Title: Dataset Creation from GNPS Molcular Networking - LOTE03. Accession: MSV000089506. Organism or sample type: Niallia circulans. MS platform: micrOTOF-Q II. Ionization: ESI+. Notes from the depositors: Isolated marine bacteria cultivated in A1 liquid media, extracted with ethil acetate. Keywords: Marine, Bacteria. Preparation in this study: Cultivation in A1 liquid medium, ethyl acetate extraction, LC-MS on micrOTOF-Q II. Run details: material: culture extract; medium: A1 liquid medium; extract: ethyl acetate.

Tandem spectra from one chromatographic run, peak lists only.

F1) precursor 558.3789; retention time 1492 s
95.0762	7
97.0693	4
105.0647	5
109.0997	5
117.0800	4
121.0917	8
157.1034	4
213.2398	4
265.1212	4
275.1879	4
279.2039	4
281.1670	6
283.2390	4
294.2110	4
325.1929	5
333.1146	4
337.2518	6
343.2964	4
355.2565	100
356.2626	18
357.2642	5
373.2822	14
394.3074	4
430.2874	4
482.3681	4
498.2956	4
503.2728	6
505.3466	4
513.3427	5
539.2933	6
539.4514	7
542.3612	5
543.2078	4
555.3975	5
556.3445	6
556.4786	8

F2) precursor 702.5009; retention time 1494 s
95.0832	1
109.0935	2
133.0856	3
227.2036	1
295.1976	1
309.1884	4
309.2814	2
319.2193	3
352.2460	1
353.2068	1
359.2809	5
360.2898	2
371.2873	3
372.2847	2
379.2629	1
381.2620	1
390.2691	1
391.2009	2
407.2487	9
408.2594	2
413.2952	1
421.2714	2
465.3747	2
503.2755	2
535.4474	2
570.3051	2
639.3526	1
649.4210	2
665.4755	2
685.4702	40
686.4676	14
687.4882	3
688.4708	2
699.3843	1
700.5236	8
702.4965	100

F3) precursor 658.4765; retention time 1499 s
95.0767	3
101.0441	3
105.0604	3
227.1935	3
271.2189	4
285.2255	2
287.3120	2
295.2323	2
309.1919	4
315.2517	3
327.1977	2
343.1392	2
353.2167	3
359.2697	5
360.2737	2
361.2400	2
371.2480	2
381.2520	2
383.2011	11
384.1973	2
403.2903	3
453.3370	3
459.2525	2
553.4126	3
587.4140	2
597.4141	3
598.4039	3
639.4750	2
641.4449	54
642.4476	12
643.4540	5
644.4411	2
655.5306	2
656.4706	6
656.7303	2
658.4726	100

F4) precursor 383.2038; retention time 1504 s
103.0488	8
104.0774	1
105.0675	83
106.0697	7
108.0761	1
122.0909	2
192.1352	2
275.1920	1
277.2114	2
281.1308	2
323.3422	1
324.3274	1
327.1431	6
328.1516	1
338.3179	1
365.3525	1
367.3145	1
381.2620	2
383.2012	100

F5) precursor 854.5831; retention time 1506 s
95.0791	23
111.0210	17
133.0825	19
261.2228	18
282.0835	20
290.1422	20
292.2258	31
303.1587	19
317.2512	22
319.2260	31
323.1990	19
348.2538	36
359.2747	19
368.3372	21
369.2318	17
383.2656	22
386.1982	19
389.2840	18
409.3070	31
410.2704	33
414.3051	87
416.2894	18
417.2435	19
423.3238	20
428.2663	32
466.2350	24
473.3535	41
514.3618	21
533.5443	18
570.9658	18
687.2526	18
817.6543	20
820.5246	20
838.5524	100
839.5952	50
854.5737	51

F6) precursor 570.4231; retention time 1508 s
95.0836	5
105.0713	4
107.0857	6
109.0983	17
121.0315	4
123.1163	4
133.0994	7
149.0286	7
227.1965	10
271.2188	8
279.1482	14
283.1485	5
294.0408	4
299.2544	5
301.1381	14
308.1532	6
315.2534	6
319.2230	11
347.4309	4
359.2794	26
360.2823	10
367.2444	4
368.3388	6
371.2277	20
383.2683	4
415.1639	4
439.4073	5
467.2222	5
509.3557	5
536.3480	5
536.4714	5
553.3932	100
554.3994	57
555.4187	9
567.3262	7
568.3747	9

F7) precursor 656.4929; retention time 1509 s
109.1093	4
157.1144	6
157.1726	6
285.1619	4
291.2189	6
296.2223	4
319.2163	16
332.2404	6
346.0974	9
347.0940	6
349.2435	6
355.1417	6
355.2302	5
357.1743	21
358.1777	11
359.1515	13
360.1051	4
361.1786	7
361.2282	7
363.2501	14
364.2737	5
367.2478	4
389.2733	7
425.2940	4
447.3209	7
459.2805	4
465.3151	5
635.4307	4
637.4465	4
638.4539	5
639.4617	32
640.4866	8
641.4697	10
653.4804	6
654.4858	6
656.4889	100

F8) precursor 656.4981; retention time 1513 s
99.0687	3
105.0680	3
115.0686	3
157.1203	3
273.2029	2
291.2191	5
301.1472	2
309.2191	3
310.2123	2
312.3019	2
319.2241	7
328.7267	2
331.2495	5
335.1729	3
341.2026	2
346.1425	2
349.2683	4
353.1941	4
357.1681	13
358.1739	5
359.1828	5
360.2390	2
362.2224	3
363.2447	7
367.2737	3
368.2554	2
425.2999	3
483.3421	3
545.3126	3
637.4058	4
639.4678	27
640.4719	14
641.4757	4
642.3744	2
654.4561	4
656.4932	100

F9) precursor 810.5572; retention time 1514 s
97.1091	3
105.0600	3
107.0827	3
118.0813	3
143.1028	3
291.2280	18
295.2241	4
319.2189	5
335.2564	5
353.2598	4
355.2543	6
369.2003	4
379.2811	4
421.3085	3
441.2552	3
468.3292	3
481.3158	3
515.2416	23
516.2368	9
516.3968	3
517.2681	3
537.4919	6
563.5005	3
566.2072	3
687.4154	3
743.4987	3
758.4485	3
778.5486	3
779.5350	4
793.5314	22
793.8298	4
794.3542	3
794.5358	20
795.5390	8
797.5413	8
810.5488	100

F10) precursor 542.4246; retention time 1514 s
89.0551	2
103.0695	1
105.0694	2
117.0852	2
133.0816	8
265.1583	1
266.1684	1
283.1790	6
284.1935	1
287.2570	20
288.2627	1
299.1419	1
299.2541	3
301.1319	1
309.1842	3
319.2273	2
327.2002	17
331.2630	1
353.2093	2
367.2301	3
371.2261	36
372.2327	6
385.2570	1
393.3157	4
409.3137	2
437.3481	3
438.2208	1
481.3690	5
482.3759	2
491.3146	2
525.3932	100
525.8329	1
526.3987	22
527.3990	8
540.4034	4
542.4225	33

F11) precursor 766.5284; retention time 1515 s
107.0355	1
116.0659	1
277.2129	1
291.2357	4
292.2221	1
319.2185	3
326.2621	1
329.1600	1
335.2542	2
339.2904	1
353.2211	2
354.2433	1
365.2346	1
386.2332	1
388.1681	1
392.3094	1
415.2009	1
453.3351	3
455.3147	1
469.3102	1
470.3439	1
471.3015	2
472.2965	4
473.2929	2
485.3447	2
623.3602	1
624.3516	1
729.4833	1
730.3168	1
747.5522	1
749.4977	16
750.5054	8
751.4816	2
763.4720	1
764.4995	2
766.5291	100

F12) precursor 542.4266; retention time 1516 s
117.0844	2
133.0844	8
134.0820	1
265.1709	2
283.1725	4
287.2559	17
288.2617	3
299.2645	1
309.1853	4
327.2001	9
328.2064	1
331.2741	1
353.2109	2
371.2285	36
372.2301	6
373.2168	2
393.3175	3
394.3153	1
437.3487	4
438.3508	2
481.3640	7
482.3734	2
525.3967	100
526.4008	28
527.3969	5
540.3015	2
542.4210	32

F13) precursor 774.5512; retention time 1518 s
101.0563	100
102.0654	8
117.0894	5
217.1545	5
281.1924	4
291.2186	5
319.2295	9
333.2178	16
335.7863	5
337.2389	5
339.2726	11
349.2443	7
353.2523	8
369.2676	6
377.2643	5
385.2299	5
393.1488	5
399.3762	9
405.2644	6
407.2883	6
412.2813	9
415.2109	5
473.2733	5
478.2759	7
479.3552	10
523.3594	5
563.4721	5
590.5275	6
605.5432	31
606.7095	5
640.4874	5
668.5475	5
757.5314	20
758.5015	26
759.5071	7
760.5216	5

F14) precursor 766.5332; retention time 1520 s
121.0641	3
291.2211	4
309.1971	2
319.2335	2
320.2169	1
323.2461	1
335.2397	1
353.2235	1
359.1996	1
363.2514	1
365.2499	1
370.2729	1
371.2768	1
372.2881	1
379.2973	1
385.2098	1
390.3060	1
397.2296	1
414.2928	1
423.2927	1
467.2949	1
469.2849	2
471.2610	1
472.2967	2
473.2985	2
617.4136	1
623.3718	1
661.4277	1
705.4867	1
749.4969	20
749.7638	1
750.4996	11
751.5048	2
763.5798	1
764.5377	1
766.5278	100

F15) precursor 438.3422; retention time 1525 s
95.0785	69
96.0850	14
97.0977	15
99.0161	7
105.0673	13
109.0986	61
110.1108	13
121.0769	7
122.0809	10
126.0281	14
132.0460	6
133.0822	28
135.0803	8
140.0597	10
227.1997	100
228.1991	13
239.1344	8
271.2176	8
273.1837	7
277.2226	10
283.1681	12
291.1817	9
306.2127	7
319.1992	12
323.2776	7
345.2120	9
346.1515	10
347.1615	14
392.3084	9
403.2884	11
419.3090	14
420.2778	21
421.3091	80
422.2887	40
423.2952	10
436.3011	13

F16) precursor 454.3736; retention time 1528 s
89.0541	1
133.0825	12
134.0880	1
283.1754	44
284.1739	5
285.1833	1
287.2572	9
288.2509	2
305.2592	1
317.2062	1
319.2199	2
341.2027	2
349.2928	4
350.3029	1
393.3182	7
394.3260	2
437.3449	100
438.3488	23
439.3494	5

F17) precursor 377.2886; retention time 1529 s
95.0816	12
105.0698	13
106.0639	16
111.0626	18
141.0777	17
212.1071	15
227.2024	17
228.2595	15
261.2120	18
264.9488	14
267.1974	26
270.2107	16
277.2190	20
283.2431	13
287.2645	28
293.2172	23
295.2419	18
307.9578	16
311.2283	21
313.2663	21
316.1307	21
331.1566	13
335.2039	19
337.2180	19
341.2523	19
341.9878	12
343.1925	18
343.3182	27
344.3146	16
359.1962	14
360.2236	25
361.3107	20
363.3080	100
375.1249	39
375.2541	83
375.4001	15

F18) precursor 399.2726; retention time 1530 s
95.0781	1
103.0517	3
105.0675	44
106.0695	7
107.0892	1
122.0934	4
277.2172	7
278.2109	1
295.2219	8
347.3069	1
362.3085	1
365.2975	2
366.2921	1
397.2855	1
399.2698	100

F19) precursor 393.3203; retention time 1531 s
91.0423	24
93.0684	23
95.0783	65
97.0740	19
105.0668	100
107.0741	19
109.1100	30
121.0676	27
122.0885	18
133.0869	39
144.1835	23
149.0170	22
227.2043	47
228.2035	21
264.1650	17
265.1393	26
271.2194	19
277.0723	26
284.1564	40
300.3462	22
312.1609	22
317.2144	22
321.2699	50
333.2112	22
333.3074	18
337.3501	22
352.1102	33
353.1721	70
357.3011	17
359.3599	28
368.3192	19
375.2381	20
376.3315	21
377.2886	59
378.2993	46
391.2869	70

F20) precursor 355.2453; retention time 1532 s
103.0500	3
105.0672	36
106.0702	2
122.0906	2
164.1026	1
192.1437	1
355.2430	100

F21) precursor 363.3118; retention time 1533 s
95.0762	36
107.0924	30
108.0902	49
109.0934	83
121.0749	61
263.1162	44
272.1567	34
277.2260	51
287.1629	35
288.0950	36
288.2787	39
291.0792	43
292.2625	27
295.2252	100
296.2302	45
297.1873	39
299.1806	36
302.2854	34
305.2771	29
306.1162	30
309.2126	57
311.3158	29
317.2948	37
321.2220	35
324.3904	43
328.2619	40
330.2685	43
331.3221	42
344.3502	53
346.3190	37
347.2937	31
348.1769	26
348.2887	27
349.2939	75
361.2139	54
361.3592	46

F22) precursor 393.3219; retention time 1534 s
95.0774	78
96.0425	51
98.0371	40
105.0632	100
107.0747	44
111.0482	43
117.0017	44
123.0384	71
123.0826	49
227.1948	44
251.0383	35
255.2043	67
271.2191	51
275.2102	32
278.2030	34
286.0885	38
287.1813	40
300.2419	62
313.2313	44
316.2373	49
330.8963	44
333.1961	30
335.1207	43
339.2463	39
347.1241	29
347.2733	37
349.2844	48
351.3288	35
353.1856	49
354.1473	41
355.2621	95
356.2875	60
358.2505	59
377.2887	62
378.3421	43
391.1722	55

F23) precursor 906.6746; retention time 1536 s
115.0655	64
240.0889	46
285.1972	46
293.2039	59
312.1368	53
327.3033	45
328.2646	51
340.1148	51
342.2803	58
352.1502	47
367.2655	47
396.2534	73
401.3123	76
423.3104	83
424.3317	100
425.2849	47
432.0782	49
445.2489	62
452.2707	51
467.2193	47
468.3526	47
478.2913	55
481.2130	56
484.3424	73
489.2820	46
500.0284	71
553.3417	49
590.2690	46
599.4084	49
605.3348	76
815.7653	50
839.7412	74
890.8546	58
891.6117	100
893.6652	56
906.6776	56

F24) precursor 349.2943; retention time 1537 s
93.0761	53
96.0176	13
103.0379	16
105.0613	12
109.1036	21
111.1110	39
115.0801	34
122.0454	42
133.0782	46
144.0430	31
227.2136	41
228.1994	42
259.1007	23
266.1884	44
269.2086	62
275.2426	22
279.1830	34
280.3047	44
281.2746	43
291.2134	38
298.1470	22
303.0222	12
303.2067	47
303.7951	11
305.2491	42
313.2838	18
315.2231	38
318.2213	40
322.2724	29
329.2403	31
331.2186	40
332.1956	17
333.2374	53
346.8473	12
347.2679	100

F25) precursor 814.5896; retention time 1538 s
105.0647	2
136.0541	3
271.1632	3
272.1806	2
273.1764	2
285.2072	2
295.2163	3
317.2243	3
318.2372	3
335.2329	5
336.2449	5
337.2671	5
338.2532	3
353.2418	5
354.2390	6
355.2588	100
356.2622	58
357.2715	10
365.2968	2
371.2498	2
373.2662	3
389.2590	3
401.3307	5
416.2861	3
423.3076	7
424.3124	2
743.5340	2
744.5165	3
761.5286	8
762.5351	18
763.5222	8
779.5358	6
780.5481	7
781.5620	3
799.5636	2
814.5788	39

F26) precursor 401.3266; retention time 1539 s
95.0802	8
98.9795	4
105.0692	13
106.0715	5
107.0595	9
109.0959	7
111.0541	4
111.1147	4
113.0906	6
117.0672	7
127.1006	4
131.0908	4
271.1635	4
273.1997	4
277.2136	100
279.2219	7
293.1977	13
295.2297	97
296.2351	26
297.2303	4
303.2682	5
314.2349	4
329.2915	5
337.2574	4
347.2759	13
348.2997	4
349.2739	4
363.2990	4
365.3061	58
367.2160	7
382.3367	5
383.3022	4
384.2815	7
385.2714	4
386.2152	4
399.2727	14

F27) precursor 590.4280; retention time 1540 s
91.0509	2
92.0482	3
104.0523	2
105.0630	5
107.0743	2
121.0600	4
273.2258	2
279.1626	1
289.1362	3
291.2281	29
292.2363	4
297.1658	3
299.1810	1
311.2284	2
315.1801	3
317.2426	8
335.2563	16
336.2541	7
359.2047	6
373.2652	2
379.2904	2
403.2231	6
404.2214	2
441.3130	3
447.2583	36
448.2651	8
467.3299	1
485.3482	5
529.3649	6
573.0982	1
573.3929	100
574.4027	32
575.4006	10
587.4289	1
588.4758	3
590.4196	66

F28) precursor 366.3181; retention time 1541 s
89.0475	1
99.1143	1
103.0526	2
105.0640	30
107.0637	2
117.0896	1
133.0857	6
287.2511	2
295.2214	1
305.2622	8
315.3048	1
345.1556	1
348.9880	1
349.2945	100
349.7180	1
350.2997	20
351.3109	2
364.2361	2

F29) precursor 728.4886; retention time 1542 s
105.0665	53
133.0799	33
251.7160	15
273.1716	15
301.1304	15
309.1734	19
326.2396	19
327.2459	94
329.1766	17
331.1982	15
334.2823	17
335.2192	20
337.2278	17
351.2433	27
362.1002	16
365.3883	15
373.2577	18
383.3550	26
388.2521	24
391.2294	20
423.3121	100
424.3111	19
427.2377	26
428.2328	17
431.2847	20
437.3268	20
441.2545	17
445.3123	18
537.4991	70
538.4844	23
541.3152	17
689.4835	22
692.5162	19
725.4826	28
726.5151	43
728.4985	34

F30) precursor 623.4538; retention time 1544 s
104.1094	14
108.0946	14
109.1089	14
283.2410	24
287.2625	23
291.2332	14
295.2425	14
301.1181	19
310.1824	16
320.1649	16
321.2083	15
323.2292	17
333.2484	17
337.2823	19
349.2702	32
355.2747	27
363.3052	22
371.2381	16
411.2986	22
414.3095	39
415.3242	42
417.3335	15
426.3610	14
432.2643	14
453.2979	17
459.2989	14
490.3582	15
496.2952	15
584.4362	21
588.4250	14
591.5112	33
603.3564	14
608.4655	16
616.0572	15
620.4530	45
621.4247	100

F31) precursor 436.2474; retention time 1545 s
96.0503	3
98.0114	3
105.0798	4
106.0838	3
107.0959	5
110.0542	2
113.0252	7
144.0450	4
146.0353	2
151.0965	2
275.2020	8
277.2177	3
293.2123	100
294.2164	27
295.2088	4
296.2269	2
298.1507	5
301.1591	2
303.0675	3
310.1562	2
317.2068	4
319.2114	3
357.3231	2
365.3394	3
373.2878	3
383.2876	5
387.2794	2
390.1583	5
393.3037	2
396.2682	2
418.2448	3
419.2362	6
420.2506	4
434.2557	19
434.3662	4
436.2523	27

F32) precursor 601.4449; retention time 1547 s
91.0492	60
97.0760	38
99.0630	32
105.0665	32
133.0870	33
148.0702	31
272.1464	36
285.2339	35
291.2264	36
297.2086	77
303.2141	49
309.1974	32
317.2533	40
318.0631	34
319.2141	71
321.2490	34
322.2370	38
329.0478	37
341.2531	51
355.2299	32
397.2410	33
407.3247	35
411.3506	69
415.2863	74
430.3091	47
438.3421	32
451.3188	41
511.3791	49
564.4380	82
565.5062	47
581.2886	32
582.4507	58
583.4385	100
584.4200	42
587.3654	53
599.4384	49

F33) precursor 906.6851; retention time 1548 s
117.0811	52
127.0773	49
275.1901	53
291.2012	76
300.1402	53
311.1087	60
312.2189	68
343.1237	52
349.2502	81
361.2807	73
370.2490	88
373.2919	53
379.2503	56
389.0834	53
399.3293	49
407.2830	76
423.3336	80
441.2591	51
463.4328	53
466.5606	57
511.2148	49
515.3499	60
523.3721	56
525.4039	89
526.3246	61
541.4610	49
548.2298	49
556.2109	51
581.4978	51
593.3256	73
612.3604	53
617.2064	49
824.5993	51
891.6188	100
892.4728	59
892.7067	60

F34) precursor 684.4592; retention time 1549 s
95.0792	100
117.0839	56
133.0825	42
265.1677	42
283.1404	25
295.6877	45
311.2855	40
327.1989	53
330.1547	26
337.2570	26
339.7132	41
353.2147	68
355.3033	26
363.2072	25
387.2142	26
391.2733	49
414.2938	29
415.2932	40
417.2911	28
432.2754	32
441.2597	38
443.3636	49
485.3153	26
497.3412	27
499.3667	30
503.2939	33
523.3710	53
628.4837	28
635.3956	25
652.3954	34
665.4258	27
667.4487	38
669.4813	25
679.4323	34
681.3879	30
682.4860	52

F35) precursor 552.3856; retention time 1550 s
97.0854	1
105.0657	3
109.0995	2
116.0667	2
119.0299	1
119.0821	1
124.1190	1
136.0594	8
292.2243	1
337.2624	2
339.2872	5
340.2992	1
347.2572	2
353.3133	3
357.2642	2
369.2769	8
384.1532	1
387.2834	2
389.3528	1
397.2394	1
399.3448	2
400.3391	2
411.1853	2
413.2691	2
423.2661	1
437.3824	2
509.3380	2
519.4264	1
520.0122	1
521.8851	1
526.1791	1
539.8342	1
549.4680	2
550.3718	9
550.5886	5
552.3859	100

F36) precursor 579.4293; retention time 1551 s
95.0803	26
105.0789	28
115.0699	41
117.0835	36
121.0514	28
136.0546	30
255.1384	30
263.1928	26
283.0700	28
291.2095	34
299.1743	30
301.1353	48
309.1897	36
318.1193	26
325.2649	28
327.2154	27
337.2322	24
349.2488	53
352.1785	31
355.2519	53
357.2812	100
361.2066	32
373.0962	26
383.3181	98
384.3176	70
399.2466	36
407.2991	31
411.3935	29
417.2796	34
424.2329	28
450.2680	26
465.3321	30
547.3356	32
560.2526	35
577.3850	68
577.4747	67

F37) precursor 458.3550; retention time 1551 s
94.0603	4
97.0846	2
105.0831	5
106.0811	2
115.0425	2
133.0825	4
135.1090	3
214.0683	2
291.2329	13
292.2316	2
293.2183	5
295.2146	4
303.2902	2
310.2144	2
311.1982	3
315.1794	100
316.1815	15
317.1923	5
320.2276	4
321.2411	4
335.2437	2
341.3046	2
342.1453	2
343.2212	5
344.2138	4
347.3224	3
381.2814	3
393.3231	2
406.3279	2
411.1320	2
416.1374	3
440.3506	3
441.3320	16
442.3270	14
443.3997	3
456.3320	6

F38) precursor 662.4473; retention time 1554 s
97.0950	28
105.0611	39
109.0830	27
117.0830	22
274.1819	32
297.2374	22
299.2467	27
309.1865	34
322.2705	23
353.2139	47
355.2173	22
357.2860	26
365.2248	47
384.2229	24
391.2968	45
393.2870	30
397.2299	40
414.3040	21
435.3391	31
452.2734	21
459.2861	46
497.3705	28
523.3854	23
529.3343	36
551.3188	22
591.3773	26
608.3789	23
611.4370	26
635.3750	22
641.3070	23
643.5500	23
646.4269	22
659.3804	31
660.3481	58
660.4990	57
662.4547	100

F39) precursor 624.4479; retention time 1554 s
105.0658	24
107.1214	17
109.0926	24
283.1608	19
284.0945	17
290.1979	18
309.1867	28
323.2007	42
326.2105	22
327.2160	24
329.2462	25
331.2189	19
349.2629	23
351.1749	17
355.2689	22
368.2870	21
402.2774	18
411.3188	52
417.3084	19
429.3265	100
453.3470	35
466.3293	19
481.3607	21
483.4362	22
488.4106	17
526.4151	17
561.3510	28
581.3984	19
589.4113	25
591.4842	17
591.6321	22
607.3972	21
609.4311	22
610.4357	18
621.4597	28
622.4075	83

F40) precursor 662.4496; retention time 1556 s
95.0779	100
105.0696	51
133.0765	45
140.0199	27
291.2239	32
299.2469	26
327.2188	35
329.1698	29
351.1993	32
355.2523	40
360.1893	26
365.2427	50
373.1831	27
382.2615	31
407.1917	32
415.2204	26
435.3183	32
437.3253	28
443.3638	43
467.3218	35
471.3362	33
474.3114	27
481.2722	44
502.7990	35
503.3108	35
524.3699	30
529.3533	57
564.3405	34
607.4088	31
608.3794	26
635.3671	49
646.3998	33
652.3735	28
659.3853	49
659.5096	30
660.4613	73
